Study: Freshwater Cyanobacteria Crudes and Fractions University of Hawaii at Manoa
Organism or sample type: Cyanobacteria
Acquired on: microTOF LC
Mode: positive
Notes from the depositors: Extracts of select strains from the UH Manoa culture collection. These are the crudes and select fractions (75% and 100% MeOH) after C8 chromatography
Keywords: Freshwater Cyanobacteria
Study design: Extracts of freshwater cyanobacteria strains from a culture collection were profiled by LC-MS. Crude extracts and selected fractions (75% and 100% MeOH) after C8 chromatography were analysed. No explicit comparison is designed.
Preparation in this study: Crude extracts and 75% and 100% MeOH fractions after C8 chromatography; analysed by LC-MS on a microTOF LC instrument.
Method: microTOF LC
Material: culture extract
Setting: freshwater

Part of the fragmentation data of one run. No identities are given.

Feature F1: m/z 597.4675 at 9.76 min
{226.9558, 3}; {255.1413, 5}; {287.1756, 3}; {290.2192, 3}; {311.2727, 3}; {313.1953, 11}; {314.2072, 3}; {318.1632, 4}; {353.2856, 3}; {359.3745, 3}; {363.2641, 4}; {383.0889, 3}; {384.0627, 5}; {402.8515, 3}; {413.2560, 3}; {458.3546, 4}; {461.9784, 3}; {473.0324, 3}; {489.3649, 3}; {502.2389, 3}; {506.3474, 3}; {507.8403, 3}; {528.0341, 4}; {529.2506, 3}; {536.2100, 3}; {542.5168, 3}; {563.5788, 3}; {576.5422, 3}; {577.3884, 3}; {577.5723, 2}; {579.9033, 4}; {594.5887, 10}; {595.0604, 5}; {595.4694, 10}; {595.6050, 8}; {597.4653, 100}

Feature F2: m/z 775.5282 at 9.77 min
{150.1226, 7}; {344.0015, 7}; {345.2560, 7}; {351.2755, 9}; {371.2291, 7}; {373.2526, 10}; {388.2413, 7}; {389.2463, 9}; {495.2802, 14}; {496.3074, 8}; {496.8105, 7}; {533.2618, 7}; {551.2826, 8}; {573.6722, 10}; {585.3657, 8}; {590.3735, 10}; {600.8124, 7}; {603.8318, 10}; {643.4503, 10}; {663.4114, 13}; {677.9390, 7}; {688.5130, 31}; {689.5191, 8}; {690.4976, 7}; {704.1467, 8}; {722.1573, 10}; {755.5757, 8}; {771.1105, 9}; {771.6053, 45}; {772.6083, 45}; {773.1086, 9}; {773.3556, 8}; {773.6225, 26}; {773.8885, 11}; {774.0214, 8}; {775.5369, 100}

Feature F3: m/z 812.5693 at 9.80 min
{150.1260, 100}; {151.0536, 13}; {279.2477, 14}; {312.8640, 14}; {315.1458, 16}; {490.3101, 13}; {549.3385, 23}; {573.8707, 20}; {630.8993, 15}; {639.4625, 18}; {648.3105, 20}; {661.4413, 21}; {672.5057, 13}; {686.3135, 17}; {712.1196, 15}; {736.6362, 14}; {743.1559, 18}; {745.8171, 18}; {757.4742, 15}; {764.8609, 17}; {771.5219, 14}; {787.7155, 15}; {791.6893, 20}; {794.7840, 15}; {795.1974, 15}; {798.0762, 14}; {802.5847, 13}; {808.5706, 16}; {808.7262, 20}; {809.2439, 19}; {809.5964, 39}; {809.7387, 33}; {809.9258, 16}; {810.5901, 26}; {810.7435, 41}; {810.8691, 21}

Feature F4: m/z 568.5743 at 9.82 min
{193.0784, 7}; {205.1854, 4}; {226.9462, 4}; {230.1070, 9}; {240.9067, 5}; {262.9077, 4}; {288.9500, 5}; {298.3552, 5}; {315.1797, 4}; {324.8613, 4}; {326.8406, 3}; {372.3722, 5}; {403.2866, 5}; {416.2810, 4}; {419.8785, 4}; {435.2474, 4}; {461.8003, 3}; {464.3243, 5}; {488.3782, 5}; {501.3392, 3}; {503.3681, 4}; {507.2514, 5}; {513.3572, 4}; {521.4483, 5}; {522.4823, 4}; {523.4736, 6}; {525.1961, 4}; {530.9678, 6}; {550.4942, 4}; {551.4996, 4}; {552.5256, 6}; {564.5567, 5}; {565.4022, 5}; {565.5774, 4}; {566.5655, 47}; {568.5734, 100}

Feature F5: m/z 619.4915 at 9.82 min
{190.9672, 13}; {205.1580, 11}; {222.9021, 12}; {230.0200, 9}; {236.9750, 9}; {249.9242, 12}; {252.9365, 14}; {267.2357, 12}; {305.1655, 11}; {331.2347, 13}; {333.1983, 13}; {350.2487, 11}; {365.3082, 9}; {413.9653, 11}; {419.3562, 11}; {442.2978, 15}; {447.3126, 11}; {455.9829, 9}; {477.9920, 20}; {478.3435, 9}; {482.0873, 9}; {482.9835, 9}; {492.4297, 10}; {502.5356, 19}; {512.4332, 16}; {535.5607, 11}; {541.0034, 9}; {563.3972, 15}; {590.0482, 16}; {606.5919, 14}; {615.4318, 13}; {615.6038, 13}; {616.4588, 14}; {616.5891, 24}; {617.4648, 36}; {619.4905, 100}

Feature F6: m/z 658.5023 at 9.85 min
{189.0515, 12}; {225.0733, 23}; {245.2001, 9}; {289.1992, 8}; {290.1866, 9}; {292.0356, 9}; {293.1697, 9}; {302.9535, 12}; {332.1867, 10}; {341.1580, 8}; {377.1998, 16}; {379.3176, 9}; {399.2514, 9}; {407.2263, 17}; {419.2126, 9}; {442.6598, 10}; {447.6902, 10}; {448.2703, 14}; {489.3240, 14}; {545.3674, 9}; {546.3735, 16}; {547.3334, 9}; {549.3427, 18}; {584.5023, 10}; {600.5259, 9}; {601.4365, 30}; {609.4055, 9}; {617.5369, 9}; {619.5662, 9}; {621.4559, 9}; {624.6382, 9}; {636.7571, 10}; {643.4180, 12}; {655.5595, 17}; {656.5291, 29}; {658.5070, 100}

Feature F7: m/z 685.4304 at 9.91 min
{291.0886, 12}; {299.1816, 11}; {321.2407, 10}; {342.2657, 10}; {368.2015, 11}; {372.1631, 9}; {387.2926, 9}; {391.3680, 14}; {403.2098, 12}; {481.2059, 13}; {491.4349, 11}; {502.3246, 13}; {508.3238, 13}; {528.3857, 13}; {552.7503, 11}; {555.3162, 10}; {599.5025, 10}; {610.3816, 12}; {615.5425, 9}; {617.4576, 12}; {619.5186, 11}; {642.1250, 9}; {644.4532, 10}; {648.0995, 15}; {658.7401, 20}; {667.7366, 18}; {681.3458, 12}; {681.7073, 16}; {681.7313, 19}; {681.9449, 9}; {682.1281, 15}; {682.4464, 19}; {682.6309, 20}; {682.9532, 20}; {683.5455, 33}; {685.4323, 100}

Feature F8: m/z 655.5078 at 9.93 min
{211.0897, 4}; {248.1336, 5}; {263.1455, 4}; {305.1655, 5}; {343.2334, 3}; {362.1108, 5}; {371.2448, 6}; {372.2435, 6}; {375.1945, 5}; {387.3051, 4}; {401.1516, 4}; {412.0647, 3}; {415.2541, 3}; {468.3440, 4}; {489.3225, 3}; {519.2670, 4}; {527.3751, 3}; {553.3950, 3}; {555.4714, 3}; {568.4471, 5}; {569.2225, 3}; {581.3932, 5}; {584.4652, 4}; {616.3335, 4}; {633.3996, 4}; {634.5231, 3}; {638.6406, 3}; {641.1884, 5}; {650.6337, 4}; {651.9351, 7}; {652.3975, 4}; {652.6696, 12}; {653.1047, 3}; {653.4984, 27}; {653.9036, 4}; {655.5115, 100}

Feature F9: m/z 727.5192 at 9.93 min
{190.1400, 4}; {285.0406, 4}; {319.2443, 4}; {339.3236, 4}; {377.0614, 4}; {433.3742, 4}; {443.2502, 4}; {451.5154, 4}; {455.2753, 4}; {469.4146, 4}; {515.1063, 4}; {544.8951, 4}; {545.9074, 4}; {598.8763, 5}; {611.4478, 5}; {642.3997, 5}; {659.5585, 4}; {660.4889, 5}; {661.4097, 4}; {673.9447, 4}; {681.6188, 4}; {683.2975, 5}; {684.2942, 4}; {685.4384, 22}; {686.3039, 4}; {686.4401, 22}; {687.4335, 4}; {688.7706, 4}; {690.0092, 4}; {710.9633, 6}; {716.6688, 5}; {723.7513, 6}; {724.9180, 4}; {725.4943, 5}; {725.5664, 4}; {727.5161, 100}

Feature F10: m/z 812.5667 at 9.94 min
{136.1094, 20}; {150.1264, 100}; {317.1974, 24}; {323.2891, 20}; {343.1862, 21}; {355.2534, 19}; {416.2550, 26}; {458.4774, 26}; {487.4207, 24}; {512.4332, 19}; {515.3813, 20}; {697.5482, 22}; {706.5339, 22}; {725.4673, 29}; {728.0107, 31}; {741.6448, 22}; {742.7910, 23}; {743.7295, 23}; {745.7773, 23}; {749.9899, 21}; {751.7480, 18}; {765.6015, 23}; {767.4547, 19}; {779.6527, 19}; {780.5073, 22}; {787.7547, 24}; {805.5343, 38}; {807.7036, 18}; {808.7366, 21}; {809.2159, 24}; {809.5516, 33}; {810.0414, 38}; {810.2601, 19}; {810.6041, 26}; {810.6879, 31}; {810.7412, 38}

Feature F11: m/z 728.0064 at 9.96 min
{221.1448, 3}; {300.8932, 3}; {335.0426, 3}; {335.2494, 3}; {336.1020, 3}; {402.2375, 4}; {406.2235, 3}; {429.8646, 3}; {471.3122, 3}; {509.0045, 3}; {521.1281, 3}; {576.5003, 3}; {580.3945, 3}; {612.5783, 3}; {617.5210, 4}; {618.4877, 3}; {621.4029, 3}; {627.2562, 4}; {629.2511, 4}; {660.4756, 3}; {663.0666, 4}; {683.3036, 9}; {684.3029, 5}; {685.2995, 9}; {685.4297, 35}; {686.3090, 6}; {686.4283, 12}; {687.2963, 4}; {687.4506, 6}; {717.7272, 4}; {723.5839, 3}; {724.8508, 6}; {725.2162, 4}; {725.6121, 11}; {726.3770, 4}; {728.0090, 100}

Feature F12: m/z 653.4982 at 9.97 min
{210.1183, 13}; {236.1220, 18}; {254.1444, 25}; {317.1860, 15}; {323.2662, 18}; {342.3128, 23}; {351.1560, 12}; {370.3452, 21}; {380.7716, 22}; {384.2251, 18}; {389.9442, 18}; {406.8276, 15}; {415.2151, 20}; {441.3120, 27}; {499.4284, 19}; {513.3283, 25}; {522.5552, 25}; {524.3637, 21}; {541.0034, 16}; {542.4722, 14}; {587.0742, 18}; {596.5853, 14}; {615.4950, 17}; {617.4735, 23}; {626.4877, 22}; {632.6097, 19}; {633.5921, 22}; {635.6369, 18}; {636.4194, 14}; {636.6445, 20}; {637.6491, 13}; {650.5995, 22}; {651.4528, 40}; {651.5834, 31}; {651.9514, 18}; {653.4981, 100}
